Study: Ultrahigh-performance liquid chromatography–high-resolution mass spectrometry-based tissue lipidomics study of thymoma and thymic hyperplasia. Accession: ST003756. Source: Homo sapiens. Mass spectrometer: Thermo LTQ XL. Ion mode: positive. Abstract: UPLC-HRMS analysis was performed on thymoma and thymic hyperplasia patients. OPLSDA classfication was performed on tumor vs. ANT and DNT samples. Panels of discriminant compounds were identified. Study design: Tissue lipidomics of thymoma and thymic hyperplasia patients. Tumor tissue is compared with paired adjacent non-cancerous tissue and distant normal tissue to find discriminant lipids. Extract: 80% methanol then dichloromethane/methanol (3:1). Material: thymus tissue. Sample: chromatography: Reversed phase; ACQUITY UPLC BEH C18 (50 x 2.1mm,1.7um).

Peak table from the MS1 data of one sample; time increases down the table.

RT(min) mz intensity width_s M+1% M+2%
16.50 770.713 5.7e3 15 - -
16.50 453.388 5.5e3 22 - -
16.52 929.825 2.8e4 12 - -
16.52 899.700 2.5e4 5 38 -
16.52 103.093 2.5e4 11 - -
16.52 940.828 1.6e4 9 - -
16.52 800.158 1.4e4 13 - -
16.52 338.334 1.3e4 16 - -
16.52 846.804 1.3e4 13 - -
16.52 916.795 1.2e4 12 60 -
16.52 881.762 1.1e4 7 - -
16.52 360.362 9.1e3 7 - -
16.52 899.024 7.7e3 6 - -
16.52 873.047 7.7e3 5 - -
16.52 873.029 6.0e3 6 - -
16.52 895.813 5.8e3 5 - -
16.52 283.548 5.6e3 6 - -
16.52 283.937 5.3e3 8 - -
16.52 218.321 5.2e3 5 - -
16.52 426.321 5.2e3 8 - -
16.52 471.451 4.8e3 74 - -
16.52 265.144 4.8e3 21 - -
16.52 752.750 4.4e3 11 - -
16.53 898.720 1.6e4 13 - -
16.53 618.489 8.4e3 4 - -
16.53 896.705 7.4e3 5 - -
16.53 283.645 5.1e3 11 - -
16.53 330.264 4.9e3 12 - -
16.53 357.319 4.4e3 9 - -
16.55 769.710 2.2e4 17 - -
16.55 1069.853 8.1e3 14 75 -
16.55 241.600 8.0e3 4 - -
16.55 872.584 7.7e3 7 - -
16.55 280.264 6.7e3 20 - -
16.55 315.558 6.2e3 4 - -
16.55 180.102 5.9e3 29 - -
16.55 969.863 4.6e3 6 - -
16.56 941.833 8.8e3 14 - -
16.56 423.307 6.1e3 14 - -
16.56 174.128 4.8e3 16 - -
16.58 872.707 1.7e4 8 65 -
16.58 898.876 1.7e4 4 59 -
16.58 926.775 7.1e3 8 - -
16.58 430.416 6.5e3 7 - -
16.58 326.269 4.1e3 6 - -
16.59 899.733 1.5e4 6 - -
16.59 926.853 7.7e3 12 - -
16.59 213.005 6.8e3 8 - -
16.59 224.957 5.5e3 8 - -
16.59 133.105 4.8e3 10 - -
16.59 328.285 4.4e3 7 - -
16.59 890.779 4.3e3 8 - -
16.59 466.399 4.2e3 11 - -
16.59 256.264 4.1e3 7 - -
16.61 966.406 8.1e3 8 - -
16.61 894.811 7.6e3 9 - -
16.61 287.074 6.4e3 9 - -
16.61 250.972 6.2e3 10 - -
16.61 315.563 4.6e3 9 - -
16.61 295.004 4.6e3 6 - -
16.62 979.849 1.1e4 16 - -
16.62 429.392 8.7e3 7 - -
16.62 104.070 8.4e3 13 - -
16.62 618.502 7.0e3 8 - -
16.62 709.515 6.9e3 10 - -
16.62 413.381 6.2e3 12 - -
16.62 195.123 5.7e3 27 - -
16.64 889.806 1.4e4 7 33 -
16.64 384.369 9.6e3 30 - -
16.64 384.374 7.8e3 7 - -
16.64 384.381 4.2e3 6 - -
16.64 480.415 3.7e3 5 - -
16.65 102.757 4.1e4 11 10 -
16.65 783.726 2.6e4 17 24 -
16.65 102.869 2.1e4 6 - -
16.65 929.755 1.4e4 8 66 -
16.65 945.729 1.4e4 7 71 -
16.65 865.727 7.8e3 6 - -
16.65 790.673 5.8e3 9 - -
16.65 457.400 4.8e3 10 - -
16.65 971.746 4.7e3 5 - -
16.65 299.306 3.2e3 7 - -
16.67 914.815 2.6e4 10 - -
16.67 912.800 2.2e4 12 77 -
16.67 198.167 2.0e4 5 - -
16.67 978.848 1.4e4 7 - -
16.67 180.102 7.8e3 4 - -
16.67 275.212 6.2e3 6 - -
16.67 455.420 5.0e3 7 - -
16.67 764.574 4.7e3 13 - -
16.67 720.555 4.7e3 6 - -
16.68 473.394 7.7e3 36 - -
16.68 813.696 7.2e3 4 - -
16.68 116.107 6.9e3 7 - -
16.68 190.106 5.3e3 7 - -
16.68 434.324 5.0e3 10 - -
16.70 460.269 4.5e3 13 - -
16.75 827.711 1.2e4 14 - -
16.75 956.859 7.8e3 5 - -
16.75 852.797 7.3e3 5 - -
16.76 901.733 2.8e4 4 - -
16.76 875.628 1.3e4 7 - -
16.76 338.325 9.4e3 9 - -
16.76 218.825 9.0e3 7 - -
16.76 882.352 6.7e3 6 - -
16.78 218.700 3.6e4 9 21 -
16.78 869.701 2.4e4 10 62 -
16.78 429.523 2.0e4 13 - -
16.78 225.454 1.5e4 9 - -
16.78 918.811 1.4e4 14 - -
16.78 356.352 1.4e4 8 - -
16.78 241.607 1.1e4 13 - -
16.78 221.916 1.1e4 7 - -
16.78 618.511 1.0e4 13 - -
16.78 875.059 1.0e4 8 - -
16.78 198.088 9.6e3 10 - -
16.78 198.250 9.0e3 10 - -
16.78 144.102 8.6e3 10 - -
16.78 222.039 8.2e3 4 - -
16.78 222.044 7.1e3 4 - -
16.79 903.841 4.0e4 13 - -
16.79 875.856 2.8e4 9 - -
16.79 849.804 2.7e4 8 - -
16.79 225.204 2.7e4 10 - -
16.79 384.336 2.6e4 11 38 -
16.79 931.839 2.6e4 14 - -
16.79 200.038 2.4e4 8 - -
16.79 218.950 1.9e4 10 - -
16.79 942.845 1.9e4 16 - -
16.79 966.421 1.4e4 12 - -
16.79 901.656 1.1e4 6 - -
16.79 212.196 1.0e4 9 - -
16.79 884.780 9.4e3 8 - -
16.79 875.192 8.6e3 5 - -
16.79 575.469 6.5e3 4 - -
16.79 320.975 6.1e3 7 - -
16.79 575.449 5.4e3 8 - -
16.79 839.742 4.6e3 11 - -
16.80 853.726 4.2e4 15 58 -
16.80 900.716 2.9e4 4 87 40
16.80 874.904 2.7e4 10 50 -
16.80 900.911 2.1e4 5 - -
16.80 338.331 2.0e4 15 - -
16.80 848.723 1.9e4 8 - -
16.80 384.330 1.7e4 11 - -
16.80 900.978 1.4e4 6 - -
16.80 959.883 9.4e3 8 - -
16.80 984.895 8.9e3 11 - -
16.80 601.467 8.0e3 18 - -
16.80 792.667 6.9e3 24 - -
16.82 198.167 4.3e4 4 - -
16.82 954.848 3.3e4 15 - -
16.82 874.664 3.2e4 9 55 -
16.82 200.040 3.1e4 12 - -
16.82 905.825 2.6e4 14 - -
16.82 900.676 2.6e4 5 56 -
16.82 900.930 1.9e4 8 59 -
16.82 800.146 1.6e4 9 - -
16.82 273.494 1.6e4 12 - -
16.82 944.826 1.5e4 14 54 -
16.82 916.806 1.4e4 11 - -
16.82 1045.852 1.0e4 10 95 -
16.82 957.864 8.5e3 8 - -
16.82 883.772 8.3e3 14 - -
16.82 242.175 7.6e3 11 - -
16.82 250.972 5.0e3 13 - -
16.83 900.730 2.4e4 13 79 -
16.83 874.942 1.2e4 12 - -
16.83 822.779 1.1e4 7 - -
16.83 943.849 1.1e4 14 - -
16.83 429.416 9.9e3 33 - -
16.83 874.975 9.7e3 7 - -
16.83 901.950 5.8e3 4 - -
16.85 881.747 3.0e4 14 - -
16.85 339.335 9.5e3 17 - -
16.85 919.815 8.6e3 14 - -
16.86 102.981 3.3e4 11 - -
16.86 384.323 8.2e3 6 - -
16.86 978.846 7.8e3 14 - -
16.86 893.699 7.1e3 10 - -
16.86 267.983 6.5e3 15 - -
16.86 806.724 5.6e3 7 - -
16.88 384.338 3.2e4 7 - -
16.88 190.898 5.8e3 21 - -
16.88 212.149 5.2e3 8 - -
16.88 931.816 5.0e3 6 - -
16.89 875.728 1.0e4 5 - -
16.89 942.821 9.3e3 14 - -
16.91 874.647 1.1e4 4 - -
16.91 980.862 9.8e3 5 - -
16.91 429.390 9.7e3 5 - -
16.91 855.732 8.1e3 14 - -
16.91 878.728 7.2e3 9 - -
16.91 125.986 6.7e3 8 - -
16.91 828.715 6.6e3 6 - -
16.91 287.074 6.5e3 7 - -
16.91 947.749 6.2e3 10 - -
16.91 200.033 5.6e3 4 - -
16.91 970.842 3.7e3 6 - -
16.92 931.771 9.6e3 10 - -
